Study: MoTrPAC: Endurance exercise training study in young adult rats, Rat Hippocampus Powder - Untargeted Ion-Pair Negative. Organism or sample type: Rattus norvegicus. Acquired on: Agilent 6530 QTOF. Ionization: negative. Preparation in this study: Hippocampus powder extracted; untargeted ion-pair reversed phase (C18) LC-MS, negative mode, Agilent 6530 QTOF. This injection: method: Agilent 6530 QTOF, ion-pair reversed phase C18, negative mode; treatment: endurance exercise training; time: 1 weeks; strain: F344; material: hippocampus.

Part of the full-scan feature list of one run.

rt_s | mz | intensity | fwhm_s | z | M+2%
870 | 1164.032 | 1.8e3 | 20 | - | -
870 | 1078.022 | 1.7e3 | 14 | - | -
870 | 1193.028 | 1.6e3 | 13 | - | -
870 | 1014.012 | 1.5e3 | 25 | - | -
870 | 1018.024 | 1.4e3 | 27 | - | -
870 | 141.016 | 1.3e3 | 14 | - | -
870 | 988.021 | 1.2e3 | 13 | - | -
870 | 1155.032 | 1.1e3 | 5 | - | -
870 | 1033.019 | 1.1e3 | 13 | - | -
871 | 996.716 | 4.0e3 | 22 | - | -
871 | 571.840 | 3.6e3 | 10 | - | -
871 | 486.864 | 2.6e3 | 9 | - | -
871 | 1156.031 | 1.6e3 | 15 | - | -
871 | 1127.012 | 1.5e3 | 10 | - | -
871 | 1060.012 | 1.5e3 | 15 | 1 | -
872 | 388.238 | 2.4e3 | 5 | - | -
872 | 1174.019 | 1.9e3 | 12 | - | -
872 | 1034.007 | 1.8e3 | 31 | 1 | -
872 | 1178.024 | 1.6e3 | 23 | - | -
872 | 491.313 | 1.5e3 | 15 | - | -
872 | 1115.013 | 1.2e3 | 10 | - | -
872 | 1181.005 | 1.2e3 | 8 | - | -
872 | 1161.011 | 1.2e3 | 7 | - | -
873 | 886.015 | 4.8e3 | 5 | 1 | 24
873 | 1162.016 | 1.9e3 | 15 | - | -
873 | 730.601 | 1.9e3 | 10 | - | -
873 | 1109.006 | 1.7e3 | 17 | - | -
873 | 1194.020 | 1.7e3 | 7 | - | -
873 | 1168.022 | 1.5e3 | 15 | - | -
873 | 1084.014 | 1.5e3 | 13 | - | -
873 | 960.005 | 1.3e3 | 8 | - | -
873 | 1018.007 | 1.2e3 | 8 | - | -
873 | 1059.007 | 1.2e3 | 8 | - | -
874 | 1088.010 | 1.6e3 | 13 | - | -
874 | 1032.004 | 1.6e3 | 14 | 1 | -
874 | 1010.005 | 1.5e3 | 7 | - | -
874 | 474.967 | 1.3e3 | 20 | - | -
874 | 1050.020 | 1.3e3 | 11 | - | -
874 | 387.016 | 1.3e3 | 8 | - | -
874 | 1157.009 | 1.1e3 | 14 | - | -
875 | 906.007 | 4.3e3 | 14 | - | -
875 | 990.991 | 2.5e3 | 16 | - | -
875 | 1152.039 | 1.9e3 | 10 | - | -
875 | 449.111 | 1.6e3 | 9 | - | -
875 | 1082.035 | 1.4e3 | 5 | - | -
875 | 619.063 | 1.4e3 | 9 | - | -
875 | 1068.022 | 1.3e3 | 16 | - | -
875 | 964.024 | 1.3e3 | 15 | - | -
875 | 1094.030 | 1.2e3 | 10 | - | -
876 | 905.990 | 4.2e3 | 7 | 1 | -
876 | 821.013 | 4.1e3 | 7 | 1 | -
876 | 280.164 | 3.7e3 | 5 | - | -
876 | 481.254 | 3.2e3 | 10 | - | -
876 | 1160.927 | 2.1e3 | 11 | - | -
876 | 364.132 | 2.1e3 | 7 | - | -
876 | 505.335 | 1.7e3 | 10 | - | -
876 | 1155.164 | 1.6e3 | 8 | - | -
876 | 1198.023 | 1.6e3 | 6 | - | -
876 | 482.117 | 1.6e3 | 7 | - | -
876 | 1020.000 | 1.5e3 | 7 | - | -
876 | 1046.001 | 1.4e3 | 7 | - | -
876 | 1074.031 | 1.2e3 | 6 | 1 | -
876 | 513.980 | 1.1e3 | 9 | - | -
876 | 1151.021 | 1.1e3 | 7 | - | -
877 | 389.308 | 4.7e3 | 11 | - | -
877 | 496.303 | 4.6e3 | 14 | 1 | -
877 | 397.148 | 4.2e3 | 9 | - | -
877 | 821.030 | 4.0e3 | 15 | - | -
877 | 730.302 | 3.5e3 | 9 | 1 | -
877 | 227.200 | 3.4e3 | 6 | - | -
877 | 624.345 | 3.1e3 | 8 | - | -
877 | 646.326 | 2.6e3 | 10 | 1 | -
877 | 484.276 | 2.5e3 | 7 | - | -
877 | 745.470 | 2.3e3 | 8 | - | -
877 | 900.253 | 2.0e3 | 10 | - | -
877 | 374.162 | 1.7e3 | 7 | - | -
877 | 515.294 | 1.5e3 | 6 | - | -
877 | 472.002 | 1.5e3 | 18 | - | -
877 | 1060.034 | 1.4e3 | 11 | - | -
877 | 1120.037 | 1.4e3 | 11 | - | -
877 | 1128.043 | 1.2e3 | 9 | - | -
877 | 1129.023 | 1.2e3 | 10 | - | -
877 | 1188.038 | 1.1e3 | 8 | - | -
877 | 997.014 | 1.1e3 | 13 | - | -
877 | 999.005 | 1.1e3 | 7 | - | -
878 | 900.040 | 4.2e3 | 7 | - | -
878 | 815.265 | 2.7e3 | 7 | - | -
878 | 475.167 | 2.5e3 | 8 | - | -
878 | 646.314 | 2.2e3 | 13 | 1 | -
878 | 512.300 | 1.6e3 | 17 | - | -
878 | 495.314 | 1.4e3 | 12 | - | -
878 | 966.003 | 1.3e3 | 12 | - | -
878 | 1045.161 | 1.3e3 | 6 | - | -
878 | 787.598 | 1.2e3 | 12 | - | -
878 | 571.322 | 1.2e3 | 26 | - | -
878 | 725.279 | 1.2e3 | 9 | - | -
878 | 917.993 | 1.2e3 | 9 | - | -
878 | 1030.025 | 1.1e3 | 9 | - | -
878 | 1096.042 | 1.1e3 | 5 | - | -
879 | 302.165 | 3.2e3 | 6 | - | -
